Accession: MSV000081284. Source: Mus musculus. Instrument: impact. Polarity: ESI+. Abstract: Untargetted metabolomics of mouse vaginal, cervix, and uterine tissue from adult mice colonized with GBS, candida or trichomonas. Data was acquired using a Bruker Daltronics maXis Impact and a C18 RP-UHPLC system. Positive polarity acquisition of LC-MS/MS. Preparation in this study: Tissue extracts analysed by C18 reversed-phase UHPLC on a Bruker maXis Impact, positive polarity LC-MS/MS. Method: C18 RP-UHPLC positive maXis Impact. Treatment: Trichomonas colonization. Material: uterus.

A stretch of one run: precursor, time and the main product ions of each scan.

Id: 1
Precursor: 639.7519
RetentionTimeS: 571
x: [145.096, 265.952, 637.390, 639.748]
RelativeIntensity: [3, 4, 3, 100]

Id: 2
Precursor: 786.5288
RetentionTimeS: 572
x: [117.089, 164.004, 184.069, 185.073, 603.528, 605.543, 643.454, 783.560, 784.471, 786.529]
RelativeIntensity: [1, 1, 48, 4, 1, 1, 2, 3, 2, 100]

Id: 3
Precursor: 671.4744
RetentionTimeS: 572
x: [226.945, 265.958, 335.213, 391.238, 531.356, 668.766, 669.105, 669.445, 669.770, 671.476]
RelativeIntensity: [4, 3, 6, 3, 3, 7, 8, 10, 3, 100]

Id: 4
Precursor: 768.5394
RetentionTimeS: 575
x: [184.069, 226.946, 341.297, 361.268, 627.523, 628.529, 629.533, 766.158, 766.494, 766.827]
RelativeIntensity: [20, 23, 34, 14, 100, 47, 12, 34, 30, 26]

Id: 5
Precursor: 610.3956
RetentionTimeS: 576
x: [184.070, 184.885, 200.948, 226.946, 282.269, 607.406, 608.455, 610.397]
RelativeIntensity: [13, 5, 13, 6, 4, 7, 4, 100]

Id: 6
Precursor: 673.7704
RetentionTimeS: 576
x: [184.070, 335.213, 336.212, 391.242, 592.482, 670.394, 670.457, 670.946, 671.472, 673.770]
RelativeIntensity: [13, 13, 5, 12, 9, 5, 40, 14, 99, 100]

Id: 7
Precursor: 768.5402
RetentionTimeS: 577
x: [184.069, 226.945, 341.298, 361.264, 627.523, 628.528, 629.529, 766.164, 766.495, 766.824]
RelativeIntensity: [14, 15, 34, 11, 100, 49, 9, 21, 22, 19]

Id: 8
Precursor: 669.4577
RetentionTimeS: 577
x: [90.978, 158.960, 226.946, 227.121, 333.194, 335.209, 389.225, 629.367, 667.440, 669.458]
RelativeIntensity: [5, 8, 19, 8, 5, 8, 5, 7, 4, 100]

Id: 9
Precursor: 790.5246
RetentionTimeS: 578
x: [164.005, 184.069, 649.506, 650.515, 786.527, 787.030, 787.531, 788.033, 788.532, 790.522]
RelativeIntensity: [7, 10, 7, 5, 32, 100, 60, 28, 7, 8]

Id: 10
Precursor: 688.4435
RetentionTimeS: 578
x: [216.918, 226.947, 250.246, 251.252, 339.282, 684.961, 685.462, 685.764, 686.464, 688.444]
RelativeIntensity: [5, 8, 13, 4, 4, 18, 18, 4, 8, 100]

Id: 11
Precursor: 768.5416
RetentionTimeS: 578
x: [184.069, 226.947, 341.298, 342.300, 361.264, 627.524, 628.527, 766.159, 766.495, 766.827]
RelativeIntensity: [10, 13, 45, 9, 12, 100, 52, 14, 18, 11]

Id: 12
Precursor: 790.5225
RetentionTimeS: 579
x: [164.004, 184.069, 647.493, 649.503, 747.481, 786.528, 787.030, 787.533, 788.033, 790.524]
RelativeIntensity: [13, 15, 15, 15, 8, 31, 100, 62, 25, 13]

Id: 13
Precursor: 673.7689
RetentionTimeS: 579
x: [129.984, 184.072, 226.946, 333.195, 585.526, 670.456, 670.942, 671.375, 671.472, 673.770]
RelativeIntensity: [3, 14, 5, 4, 4, 34, 9, 4, 53, 100]

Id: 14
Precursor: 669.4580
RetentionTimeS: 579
x: [158.960, 226.949, 333.198, 337.263, 389.224, 505.314, 629.355, 644.093, 644.409, 669.456]
RelativeIntensity: [8, 10, 12, 3, 6, 3, 2, 3, 4, 100]

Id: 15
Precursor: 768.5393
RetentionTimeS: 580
x: [226.946, 341.297, 342.299, 361.266, 627.522, 628.528, 629.530, 766.158, 766.492, 766.825]
RelativeIntensity: [13, 34, 11, 9, 100, 43, 10, 12, 12, 9]

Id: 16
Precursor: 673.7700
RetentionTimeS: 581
x: [184.068, 226.952, 265.956, 389.214, 670.455, 670.942, 671.081, 671.471, 673.768]
RelativeIntensity: [11, 4, 6, 3, 20, 10, 3, 42, 100]

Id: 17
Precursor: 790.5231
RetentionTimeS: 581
x: [164.005, 184.069, 647.490, 648.496, 649.504, 786.527, 787.028, 787.530, 788.030, 790.521]
RelativeIntensity: [16, 22, 41, 17, 26, 24, 100, 62, 24, 23]

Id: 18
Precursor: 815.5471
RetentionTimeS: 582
x: [117.089, 120.962, 175.130, 184.069, 185.069, 207.991, 233.167, 812.504, 813.509, 815.548]
RelativeIntensity: [2, 1, 1, 34, 2, 2, 1, 8, 5, 100]

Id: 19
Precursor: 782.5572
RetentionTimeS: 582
x: [146.979, 184.069, 185.073, 575.492, 597.474, 598.478, 721.466, 722.469, 780.538, 782.554]
RelativeIntensity: [19, 100, 7, 8, 13, 5, 13, 6, 26, 13]

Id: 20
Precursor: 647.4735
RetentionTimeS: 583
x: [335.210, 391.237, 644.085, 644.422, 644.524, 644.753, 645.087, 645.360, 645.435, 647.473]
RelativeIntensity: [9, 4, 45, 70, 4, 41, 23, 8, 10, 100]

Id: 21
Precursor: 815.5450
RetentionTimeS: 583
x: [117.088, 175.128, 184.069, 185.074, 207.992, 233.171, 812.507, 813.508, 813.664, 815.548]
RelativeIntensity: [2, 2, 13, 1, 2, 1, 3, 2, 1, 100]

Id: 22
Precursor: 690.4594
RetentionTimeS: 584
x: [158.960, 184.067, 226.946, 282.271, 547.463, 687.433, 688.115, 688.442, 688.777, 690.460]
RelativeIntensity: [2, 14, 5, 4, 3, 3, 7, 9, 4, 100]

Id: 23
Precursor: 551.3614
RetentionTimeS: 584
x: [158.958, 282.273, 549.346, 551.361]
RelativeIntensity: [3, 5, 3, 100]

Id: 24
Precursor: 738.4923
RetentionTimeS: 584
x: [203.171, 226.947, 311.249, 361.268, 597.477, 598.483, 735.495, 735.996, 736.499, 736.804]
RelativeIntensity: [11, 14, 39, 11, 100, 51, 34, 19, 18, 82]

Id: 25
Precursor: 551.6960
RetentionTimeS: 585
x: [184.887, 282.273, 283.259, 295.269, 549.429, 551.695]
RelativeIntensity: [3, 4, 4, 3, 3, 100]

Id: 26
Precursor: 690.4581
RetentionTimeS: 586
x: [184.069, 185.072, 216.917, 226.946, 547.461, 687.442, 688.107, 688.449, 688.781, 690.459]
RelativeIntensity: [23, 3, 5, 8, 4, 3, 6, 9, 5, 100]

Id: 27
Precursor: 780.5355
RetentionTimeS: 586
x: [146.979, 184.069, 185.071, 575.491, 597.472, 598.477, 721.465, 722.469, 778.515, 780.539]
RelativeIntensity: [30, 100, 5, 10, 19, 9, 19, 11, 4, 33]

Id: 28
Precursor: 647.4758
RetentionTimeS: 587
x: [226.949, 335.212, 391.238, 644.085, 644.419, 644.757, 645.091, 645.431, 645.456, 647.475]
RelativeIntensity: [2, 8, 4, 10, 17, 8, 4, 2, 2, 100]

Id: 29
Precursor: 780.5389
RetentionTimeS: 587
x: [146.979, 184.069, 575.492, 597.473, 598.481, 721.466, 722.470, 778.518, 779.014, 780.538]
RelativeIntensity: [33, 100, 9, 24, 9, 25, 17, 7, 4, 40]

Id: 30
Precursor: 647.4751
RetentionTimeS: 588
x: [313.269, 335.213, 391.240, 392.244, 644.083, 644.424, 644.753, 645.091, 645.462, 647.474]
RelativeIntensity: [2, 11, 4, 2, 6, 9, 5, 3, 2, 100]

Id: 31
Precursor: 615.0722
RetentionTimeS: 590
x: [158.963, 226.948, 611.415, 611.917, 612.405, 612.904, 613.382, 613.421, 613.473, 615.070]
RelativeIntensity: [5, 6, 6, 7, 36, 24, 10, 19, 6, 100]

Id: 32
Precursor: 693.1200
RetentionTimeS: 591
x: [158.958, 184.070, 216.920, 226.948, 282.271, 690.321, 690.462, 690.961, 691.467, 693.118]
RelativeIntensity: [6, 41, 14, 20, 5, 4, 54, 42, 57, 100]

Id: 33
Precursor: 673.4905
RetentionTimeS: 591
x: [226.947, 265.957, 335.213, 339.278, 391.237, 392.242, 670.453, 670.945, 671.466, 673.490]
RelativeIntensity: [2, 3, 13, 2, 4, 2, 5, 3, 3, 100]

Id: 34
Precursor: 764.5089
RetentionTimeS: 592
x: [184.069, 226.945, 337.267, 341.297, 623.493, 624.498, 625.510, 627.524, 628.527, 762.488]
RelativeIntensity: [34, 12, 31, 18, 100, 39, 10, 50, 15, 17]

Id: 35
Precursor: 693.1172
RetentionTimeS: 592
x: [158.958, 184.068, 185.070, 216.919, 226.946, 690.459, 690.963, 691.410, 691.469, 693.119]
RelativeIntensity: [8, 43, 7, 7, 23, 24, 17, 7, 63, 100]

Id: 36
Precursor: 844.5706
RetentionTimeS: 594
x: [117.089, 184.069, 226.945, 265.947, 597.484, 780.539, 815.555, 816.047, 842.581, 844.573]
RelativeIntensity: [2, 5, 2, 2, 2, 4, 2, 2, 2, 100]

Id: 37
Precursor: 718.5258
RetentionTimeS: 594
x: [184.070, 226.945, 574.477, 577.462, 577.510, 578.515, 579.519, 693.118, 715.499, 716.792]
RelativeIntensity: [17, 13, 24, 15, 100, 38, 11, 14, 12, 36]

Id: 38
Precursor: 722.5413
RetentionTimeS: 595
x: [158.960, 226.946, 578.508, 579.517, 718.971, 719.482, 719.985, 720.487, 720.985, 722.542]
RelativeIntensity: [1, 2, 3, 1, 1, 36, 30, 15, 5, 100]

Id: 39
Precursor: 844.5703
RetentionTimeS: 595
x: [117.091, 175.129, 184.071, 226.946, 265.951, 780.535, 815.553, 841.574, 842.584, 844.571]
RelativeIntensity: [1, 1, 1, 1, 1, 1, 1, 1, 1, 100]

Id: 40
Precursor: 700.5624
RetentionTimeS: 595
x: [184.070, 226.947, 252.262, 264.263, 265.267, 282.273, 502.489, 520.500, 521.504, 682.553]
RelativeIntensity: [6, 13, 11, 100, 19, 12, 7, 17, 5, 6]

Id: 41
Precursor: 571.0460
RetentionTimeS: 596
x: [129.984, 226.943, 569.373, 571.043]
RelativeIntensity: [1, 3, 2, 100]

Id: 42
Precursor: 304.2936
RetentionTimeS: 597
x: [80.049, 91.052, 212.231, 213.239, 304.293]
RelativeIntensity: [16, 9, 7, 4, 100]

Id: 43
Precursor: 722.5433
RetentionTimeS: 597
x: [184.070, 226.946, 578.514, 579.519, 719.484, 719.901, 719.986, 720.485, 720.989, 722.544]
RelativeIntensity: [7, 6, 13, 4, 100, 3, 86, 37, 9, 69]

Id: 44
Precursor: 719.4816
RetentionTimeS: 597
x: [184.069, 226.947, 577.510, 578.515, 579.520, 716.795, 717.121, 717.452, 717.535, 719.481]
RelativeIntensity: [7, 7, 32, 15, 3, 6, 8, 5, 4, 100]

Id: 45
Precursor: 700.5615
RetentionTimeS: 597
x: [158.961, 184.071, 226.946, 252.263, 264.263, 265.264, 282.275, 362.918, 520.502, 697.484]
RelativeIntensity: [18, 19, 64, 12, 100, 17, 13, 13, 14, 12]

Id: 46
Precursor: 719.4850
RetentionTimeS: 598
x: [157.119, 184.069, 226.947, 243.937, 577.512, 578.514, 716.779, 717.135, 717.462, 719.484]
RelativeIntensity: [5, 5, 6, 4, 31, 12, 6, 8, 6, 100]

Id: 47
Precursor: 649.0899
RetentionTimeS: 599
x: [142.934, 164.918, 226.948, 243.936, 645.450, 646.409, 646.469, 647.445, 647.557, 649.093]
RelativeIntensity: [5, 7, 12, 5, 12, 6, 24, 73, 9, 100]

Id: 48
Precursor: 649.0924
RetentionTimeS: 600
x: [90.977, 164.917, 226.948, 317.205, 337.275, 645.463, 646.465, 647.449, 647.555, 649.094]
RelativeIntensity: [5, 9, 18, 9, 6, 25, 24, 75, 4, 100]

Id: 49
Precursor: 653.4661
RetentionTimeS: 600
x: [158.960, 226.946, 317.203, 318.206, 373.234, 634.089, 634.418, 650.096, 651.430, 653.464]
RelativeIntensity: [3, 7, 13, 4, 6, 3, 4, 5, 4, 100]

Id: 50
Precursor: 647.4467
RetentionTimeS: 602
x: [158.960, 226.947, 333.197, 389.217, 535.293, 644.088, 644.408, 644.749, 645.462, 647.447]
RelativeIntensity: [5, 4, 7, 8, 4, 6, 4, 4, 100, 47]

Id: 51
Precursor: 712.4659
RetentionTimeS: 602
x: [226.944, 265.960, 573.478, 574.498, 591.363, 645.464, 647.408, 648.418, 709.465, 712.464]
RelativeIntensity: [8, 5, 17, 7, 7, 9, 11, 5, 5, 100]

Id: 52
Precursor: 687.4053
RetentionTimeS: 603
x: [158.962, 184.069, 216.920, 226.946, 663.759, 683.783, 684.443, 685.423, 685.511, 687.406]
RelativeIntensity: [4, 20, 3, 11, 2, 4, 4, 41, 10, 100]

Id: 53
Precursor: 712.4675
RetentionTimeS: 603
x: [158.961, 200.948, 226.948, 243.944, 528.466, 573.480, 574.480, 709.518, 712.468]
RelativeIntensity: [6, 5, 11, 5, 5, 31, 9, 7, 100]

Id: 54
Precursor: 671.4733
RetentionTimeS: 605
x: [226.944, 265.958, 333.195, 389.223, 649.096, 668.444, 668.767, 669.455, 669.957, 671.474]
RelativeIntensity: [8, 10, 8, 6, 7, 11, 5, 58, 45, 100]

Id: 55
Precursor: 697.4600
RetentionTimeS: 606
x: [90.976, 158.963, 184.069, 218.914, 226.946, 361.264, 620.515, 694.452, 697.459]
RelativeIntensity: [4, 17, 5, 4, 27, 5, 6, 4, 100]

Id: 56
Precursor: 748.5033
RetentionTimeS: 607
x: [226.947, 604.526, 744.834, 745.169, 745.506, 745.839, 746.161, 746.491, 746.827, 748.502]
RelativeIntensity: [9, 13, 13, 22, 25, 12, 16, 16, 17, 100]

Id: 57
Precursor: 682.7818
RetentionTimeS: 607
x: [158.962, 226.945, 663.444, 668.436, 679.440, 682.784]
RelativeIntensity: [5, 13, 7, 6, 8, 100]

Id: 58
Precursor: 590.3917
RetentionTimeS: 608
x: [90.978, 158.961, 184.885, 226.951, 250.881, 252.869, 587.460, 587.540, 588.537, 590.391]
RelativeIntensity: [1, 1, 2, 2, 1, 3, 2, 14, 6, 100]

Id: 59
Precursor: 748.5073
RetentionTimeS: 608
x: [226.949, 604.529, 744.836, 745.168, 745.504, 745.835, 746.154, 746.493, 746.828, 748.504]
RelativeIntensity: [8, 6, 10, 14, 15, 6, 16, 21, 14, 100]

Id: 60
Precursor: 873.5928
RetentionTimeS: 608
x: [117.092, 158.960, 175.130, 226.948, 265.956, 294.931, 362.920, 430.905, 844.567, 873.592]
RelativeIntensity: [2, 1, 1, 9, 1, 2, 3, 2, 2, 100]

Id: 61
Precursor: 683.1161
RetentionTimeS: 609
x: [158.959, 216.916, 226.945, 265.959, 352.796, 495.247, 607.393, 668.421, 680.561, 683.114]
RelativeIntensity: [5, 5, 13, 5, 4, 4, 4, 4, 5, 100]

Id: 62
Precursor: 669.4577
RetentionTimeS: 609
x: [90.977, 129.989, 158.961, 226.947, 265.956, 333.195, 666.447, 667.426, 669.456]
RelativeIntensity: [4, 6, 27, 63, 11, 4, 4, 5, 100]

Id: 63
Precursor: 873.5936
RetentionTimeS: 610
x: [117.091, 158.962, 175.130, 186.121, 226.945, 233.168, 362.922, 430.912, 871.594, 873.592]
RelativeIntensity: [1, 1, 1, 1, 7, 1, 1, 1, 1, 100]

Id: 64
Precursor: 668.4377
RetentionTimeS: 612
x: [90.976, 129.985, 158.961, 226.946, 664.929, 665.453, 668.440]
RelativeIntensity: [8, 5, 33, 72, 4, 8, 100]

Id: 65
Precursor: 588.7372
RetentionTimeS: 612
x: [80.948, 90.976, 117.089, 175.130, 186.125, 216.920, 226.946, 252.869, 389.250, 586.039]
RelativeIntensity: [35, 47, 28, 28, 34, 100, 47, 64, 28, 30]

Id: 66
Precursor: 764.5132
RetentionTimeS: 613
x: [226.946, 239.232, 313.272, 354.273, 623.494, 624.498, 625.504, 760.826, 761.163, 761.501]
RelativeIntensity: [9, 5, 6, 6, 100, 49, 14, 8, 12, 8]

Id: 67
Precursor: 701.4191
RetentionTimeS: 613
x: [158.961, 184.070, 226.946, 294.931, 362.922, 697.787, 698.477, 698.983, 699.468, 701.421]
RelativeIntensity: [20, 9, 72, 8, 10, 8, 19, 13, 22, 100]

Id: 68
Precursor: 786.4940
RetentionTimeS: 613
x: [120.964, 164.005, 184.069, 226.949, 623.495, 645.474, 646.480, 743.451, 744.461, 786.495]
RelativeIntensity: [27, 91, 100, 21, 25, 82, 54, 53, 26, 82]

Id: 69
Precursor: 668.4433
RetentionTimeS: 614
x: [90.977, 158.961, 226.945, 265.955, 668.443]
RelativeIntensity: [22, 24, 60, 4, 100]

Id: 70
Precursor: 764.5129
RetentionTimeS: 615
x: [226.947, 239.232, 313.268, 354.273, 623.494, 624.499, 625.500, 760.829, 761.167, 761.493]
RelativeIntensity: [6, 5, 6, 4, 100, 52, 12, 4, 5, 4]

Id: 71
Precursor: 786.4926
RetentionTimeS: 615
x: [120.963, 164.006, 184.068, 226.950, 623.495, 645.473, 646.480, 743.451, 744.456, 786.495]
RelativeIntensity: [31, 73, 48, 18, 42, 100, 44, 56, 21, 75]

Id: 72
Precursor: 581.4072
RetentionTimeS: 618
x: [107.965, 117.089, 158.960, 226.944, 243.935, 252.871, 310.305, 447.281, 578.383, 581.408]
RelativeIntensity: [8, 5, 17, 17, 6, 9, 7, 5, 6, 100]

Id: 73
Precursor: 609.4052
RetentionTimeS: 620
x: [129.981, 158.959, 197.970, 200.948, 226.947, 265.959, 590.051, 606.398, 606.466, 609.403]
RelativeIntensity: [1, 3, 1, 3, 3, 4, 2, 2, 4, 100]

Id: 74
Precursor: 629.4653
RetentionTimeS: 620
x: [158.961, 226.947, 317.203, 373.229, 558.477, 589.436, 609.410, 609.745, 627.530, 629.467]
RelativeIntensity: [8, 9, 16, 10, 10, 4, 9, 7, 4, 100]

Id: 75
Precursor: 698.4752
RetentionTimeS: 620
x: [119.085, 158.960, 216.919, 226.948, 362.921, 629.464, 673.450, 673.788, 696.787, 698.476]
RelativeIntensity: [12, 22, 7, 64, 9, 6, 8, 8, 10, 100]

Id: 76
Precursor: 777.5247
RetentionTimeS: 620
x: [146.977, 184.068, 226.948, 265.955, 593.451, 597.478, 721.474, 775.167, 775.531, 777.525]
RelativeIntensity: [11, 17, 8, 5, 5, 5, 8, 6, 5, 100]

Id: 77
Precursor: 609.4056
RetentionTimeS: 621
x: [117.089, 129.984, 158.959, 200.950, 606.471, 607.382, 607.473, 609.404]
RelativeIntensity: [2, 1, 1, 1, 1, 1, 1, 100]

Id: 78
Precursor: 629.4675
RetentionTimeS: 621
x: [158.961, 226.945, 317.205, 373.229, 585.523, 609.404, 609.744, 610.076, 627.530, 629.467]
RelativeIntensity: [4, 8, 16, 13, 5, 10, 6, 5, 4, 100]

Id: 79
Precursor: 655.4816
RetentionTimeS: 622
x: [158.962, 216.918, 226.950, 317.203, 319.221, 373.225, 652.748, 653.435, 653.766, 655.482]
RelativeIntensity: [3, 3, 5, 13, 3, 6, 4, 12, 12, 100]

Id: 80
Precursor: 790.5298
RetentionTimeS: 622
x: [164.004, 226.948, 265.243, 646.484, 647.493, 649.509, 650.513, 651.516, 787.538, 788.506]
RelativeIntensity: [7, 11, 6, 8, 7, 100, 40, 14, 10, 8]

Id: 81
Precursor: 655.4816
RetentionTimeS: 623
x: [158.960, 216.917, 226.947, 283.257, 317.202, 318.207, 373.232, 653.435, 653.764, 655.483]
RelativeIntensity: [4, 4, 8, 3, 14, 4, 5, 10, 7, 100]

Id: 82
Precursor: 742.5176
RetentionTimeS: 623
x: [255.226, 265.958, 283.258, 284.262, 311.288, 312.291, 340.313, 603.526, 618.538, 742.517]
RelativeIntensity: [27, 13, 100, 23, 32, 22, 37, 15, 11, 84]

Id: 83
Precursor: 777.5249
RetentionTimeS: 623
x: [146.980, 184.069, 226.946, 265.961, 721.472, 774.538, 775.163, 775.516, 775.843, 777.527]
RelativeIntensity: [10, 11, 8, 9, 7, 7, 11, 7, 6, 100]

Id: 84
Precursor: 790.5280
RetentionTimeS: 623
x: [164.005, 216.920, 226.944, 646.481, 649.509, 650.512, 651.519, 765.842, 787.516, 788.513]
RelativeIntensity: [8, 6, 17, 10, 100, 52, 11, 6, 9, 8]

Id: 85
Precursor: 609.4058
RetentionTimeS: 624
x: [129.987, 175.128, 200.948, 226.950, 265.956, 606.480, 609.405]
RelativeIntensity: [1, 1, 1, 1, 1, 1, 100]

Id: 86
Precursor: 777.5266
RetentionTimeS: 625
x: [146.980, 184.069, 226.947, 265.957, 304.970, 721.467, 774.833, 775.162, 775.500, 777.525]
RelativeIntensity: [13, 21, 12, 7, 5, 7, 10, 16, 17, 100]

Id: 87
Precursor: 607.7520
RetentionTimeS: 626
x: [117.090, 129.986, 158.958, 175.129, 200.950, 226.946, 265.956, 604.435, 605.397, 605.481]
RelativeIntensity: [40, 78, 40, 37, 45, 79, 100, 39, 34, 30]

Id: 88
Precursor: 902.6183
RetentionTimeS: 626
x: [115.074, 117.088, 158.962, 226.946, 265.959, 294.935, 362.919, 430.909, 834.499, 902.613]
RelativeIntensity: [2, 2, 2, 11, 2, 2, 4, 4, 2, 100]

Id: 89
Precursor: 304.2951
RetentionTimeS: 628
x: [80.051, 91.053, 212.230, 304.295]
RelativeIntensity: [26, 7, 9, 100]

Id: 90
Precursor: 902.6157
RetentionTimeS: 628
x: [186.120, 226.947, 362.920, 430.902, 902.617]
RelativeIntensity: [3, 8, 4, 2, 100]

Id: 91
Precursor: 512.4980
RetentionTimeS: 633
x: [90.975, 158.962, 226.946, 256.259, 257.263, 283.259, 284.262, 311.294, 510.556, 512.497]
RelativeIntensity: [8, 9, 7, 100, 14, 53, 9, 6, 17, 82]

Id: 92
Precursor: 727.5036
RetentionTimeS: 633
x: [158.961, 216.921, 226.948, 648.546, 649.545, 727.504]
RelativeIntensity: [8, 11, 19, 21, 9, 100]

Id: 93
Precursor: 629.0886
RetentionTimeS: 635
x: [117.093, 158.962, 177.085, 218.916, 226.948, 585.534, 609.419, 627.415, 627.529, 629.088]
RelativeIntensity: [1, 1, 1, 1, 3, 1, 1, 1, 2, 100]

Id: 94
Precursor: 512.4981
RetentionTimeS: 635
x: [158.961, 184.883, 256.259, 257.266, 274.268, 283.258, 284.262, 492.542, 510.549, 512.497]
RelativeIntensity: [8, 6, 89, 14, 9, 75, 14, 6, 15, 100]

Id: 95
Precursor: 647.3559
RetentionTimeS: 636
x: [158.961, 628.758, 629.086, 629.423, 643.761, 644.107, 644.426, 644.778, 645.547, 647.355]
RelativeIntensity: [12, 21, 10, 9, 30, 25, 10, 10, 8, 100]

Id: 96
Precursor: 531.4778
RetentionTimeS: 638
x: [90.977, 158.961, 226.949, 283.259, 529.457, 531.479]
RelativeIntensity: [7, 22, 10, 5, 8, 100]

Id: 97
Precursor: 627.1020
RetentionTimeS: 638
x: [90.977, 117.086, 158.961, 216.919, 218.915, 226.949, 319.225, 351.220, 624.029, 624.086]
RelativeIntensity: [65, 24, 57, 76, 24, 100, 23, 21, 65, 33]

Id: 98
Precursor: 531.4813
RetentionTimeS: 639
x: [90.977, 129.986, 158.961, 226.948, 283.262, 529.226, 529.456, 531.479]
RelativeIntensity: [5, 3, 21, 16, 3, 2, 2, 100]

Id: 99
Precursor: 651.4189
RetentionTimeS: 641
x: [158.963, 226.947, 265.959, 628.753, 629.088, 629.423, 629.755, 630.095, 648.441, 649.436]
RelativeIntensity: [19, 38, 10, 100, 97, 50, 16, 9, 8, 10]

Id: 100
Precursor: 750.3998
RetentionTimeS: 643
x: [158.962, 226.948, 361.265, 709.373, 710.284, 710.376, 711.370, 712.376, 713.379]
RelativeIntensity: [3, 4, 3, 100, 2, 45, 49, 18, 3]
